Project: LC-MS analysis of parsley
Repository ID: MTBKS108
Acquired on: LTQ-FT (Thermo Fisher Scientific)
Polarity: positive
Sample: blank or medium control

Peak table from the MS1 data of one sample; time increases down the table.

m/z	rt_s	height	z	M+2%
967.4216	6225	4.6e4	-	-
519.2122	6225	4.4e4	-	-
677.0229	6225	3.4e4	-	-
502.6390	6225	3.3e4	-	-
846.0723	6225	2.4e4	-	-
809.5606	6225	2.3e4	-	-
310.3105	6225	2.0e4	-	-
559.4503	6225	1.9e4	-	-
804.6054	6227	5.5e4	1	-
614.3531	6227	3.2e4	-	-
481.7789	6227	1.7e4	-	-
614.3404	6230	4.6e4	-	-
552.8806	6230	3.1e4	-	-
789.8595	6230	2.8e4	-	-
613.6921	6230	2.4e4	-	-
502.6304	6232	3.2e4	-	-
684.5421	6232	1.9e4	-	-
760.5794	6234	4.7e4	1	-
765.5347	6234	2.3e4	1	-
425.3001	6234	2.0e4	-	-
921.4698	6234	1.6e4	-	-
457.3502	6236	4.6e4	1	-
962.2453	6244	4.8e4	-	-
959.6779	6244	4.1e4	-	-
562.0731	6244	3.8e4	-	-
793.5662	6244	2.4e4	1	-
501.3765	6244	2.2e4	-	-
716.5527	6246	6.0e4	1	-
788.6110	6246	3.8e4	1	-
721.5083	6246	3.5e4	1	-
966.1222	6246	1.9e4	-	-
496.4209	6246	1.7e4	-	-
795.4518	6248	2.7e4	1	-
1015.4110	6250	1.9e4	1	-
394.9455	6250	1.8e4	-	-
614.3525	6252	5.4e4	-	-
457.3501	6252	4.6e4	1	-
614.3643	6252	3.3e4	-	-
552.9287	6252	3.2e4	-	-
691.1530	6252	2.5e4	-	-
502.6627	6252	2.4e4	-	-
672.5265	6254	5.9e4	1	-
691.1417	6254	4.5e4	-	-
677.4820	6254	3.5e4	1	-
789.8733	6254	3.0e4	-	-
256.2628	6256	2.5e4	-	-
502.6328	6258	3.6e4	-	-
691.5130	6258	1.6e4	-	-
256.2636	6261	5.0e4	1	-
691.1190	6261	4.9e4	-	-
633.4555	6261	4.1e4	1	-
1105.7673	6261	2.3e4	-	-
394.9353	6261	1.8e4	-	-
921.4849	6261	1.8e4	-	-
568.5487	6263	9.3e4	1	-
628.4999	6263	6.1e4	1	-
297.2901	6263	2.8e4	-	-
642.5156	6263	2.3e4	-	-
845.0783	6263	2.3e4	-	-
413.3238	6263	2.2e4	-	-
964.8265	6265	5.5e4	-	-
562.9528	6265	5.5e4	-	-
843.0975	6265	5.3e4	-	-
612.6467	6265	4.2e4	-	-
561.1961	6265	4.1e4	-	-
748.6436	6265	4.0e4	-	-
1120.6117	6265	4.0e4	-	-
1127.6380	6265	3.5e4	-	-
649.4292	6265	1.7e4	-	-
614.3028	6267	3.6e4	-	-
552.8896	6267	3.2e4	-	-
552.8759	6267	3.0e4	-	-
691.0921	6267	2.9e4	-	-
865.2679	6267	2.1e4	-	-
667.6074	6271	3.8e4	-	-
852.2499	6271	3.5e4	1	-
394.9360	6271	2.3e4	-	-
584.4739	6273	5.8e4	1	-
691.1411	6273	5.0e4	-	-
864.2681	6273	3.0e4	-	-
552.8985	6273	3.0e4	-	-
518.8378	6273	2.6e4	-	-
516.2315	6273	1.7e4	-	-
614.3146	6275	5.0e4	-	-
552.8864	6275	4.3e4	-	-
589.4290	6275	4.3e4	1	-
516.9735	6275	4.1e4	-	-
691.1043	6275	4.1e4	-	-
502.6236	6275	3.1e4	-	-
789.8309	6275	2.4e4	-	-
689.4969	6275	2.0e4	1	-
598.4893	6275	1.7e4	-	-
850.2529	6277	8.1e4	1	-
684.5418	6277	2.0e4	1	-
425.3226	6277	1.9e4	-	-
460.7664	6277	1.8e4	-	-
482.1017	6279	2.0e4	-	-
271.1880	6279	2.0e4	-	-
691.1294	6282	5.2e4	-	-
540.4475	6282	4.1e4	-	-
1105.7860	6282	2.6e4	-	-
394.9407	6282	2.5e4	-	-
368.6106	6282	1.9e4	-	-
712.5372	6282	1.9e4	1	-
552.9144	6284	5.6e4	-	-
698.5210	6284	4.5e4	1	-
703.4763	6284	3.9e4	1	-
502.6507	6284	3.8e4	-	-
921.5066	6284	1.9e4	-	-
545.4028	6286	3.1e4	1	-
502.6576	6286	2.1e4	-	-
564.7205	6286	1.8e4	-	-
394.9462	6286	1.7e4	-	-
872.6455	6286	1.7e4	1	-
568.4791	6286	1.7e4	-	-
1122.3601	6287	3.1e4	-	-
271.1879	6287	2.2e4	-	-
496.4210	6289	2.5e4	-	-
354.3368	6289	2.4e4	-	-
376.3186	6289	1.6e4	-	-
282.2791	6291	8.4e4	1	-
614.3864	6291	2.1e4	-	-
510.4370	6291	1.7e4	-	-
552.9464	6291	1.6e4	-	-
594.5643	6293	1.0e5	1	10
552.9363	6293	5.8e4	-	-
691.1667	6293	5.4e4	-	-
502.6705	6293	3.9e4	-	-
501.3764	6293	3.8e4	1	-
425.3375	6293	1.7e4	-	-
368.6276	6293	1.7e4	-	-
614.3716	6295	6.2e4	-	-
460.7806	6295	2.1e4	-	-
614.3563	6297	4.7e4	-	-
691.1491	6297	4.2e4	-	-
552.9218	6297	4.2e4	-	-
502.6598	6297	2.6e4	-	-
789.8814	6297	2.4e4	-	-
552.9089	6299	4.4e4	-	-
502.6469	6299	2.9e4	-	-
789.8626	6299	2.3e4	-	-
394.9386	6299	2.2e4	-	-
368.6105	6299	1.9e4	-	-
1105.7762	6301	2.1e4	-	-
371.1010	6305	5.8e4	-	-
445.1196	6305	2.9e4	-	-
614.3591	6305	2.5e4	-	-
354.3185	6307	4.2e4	1	-
258.9832	6307	3.2e4	-	-
614.3159	6307	3.2e4	-	-
691.1003	6307	2.8e4	-	-
552.8878	6307	2.7e4	-	-
502.6226	6307	1.9e4	-	-
614.3260	6309	2.9e4	-	-
552.8956	6309	2.6e4	-	-
691.1093	6309	2.3e4	-	-
502.6319	6309	1.9e4	-	-
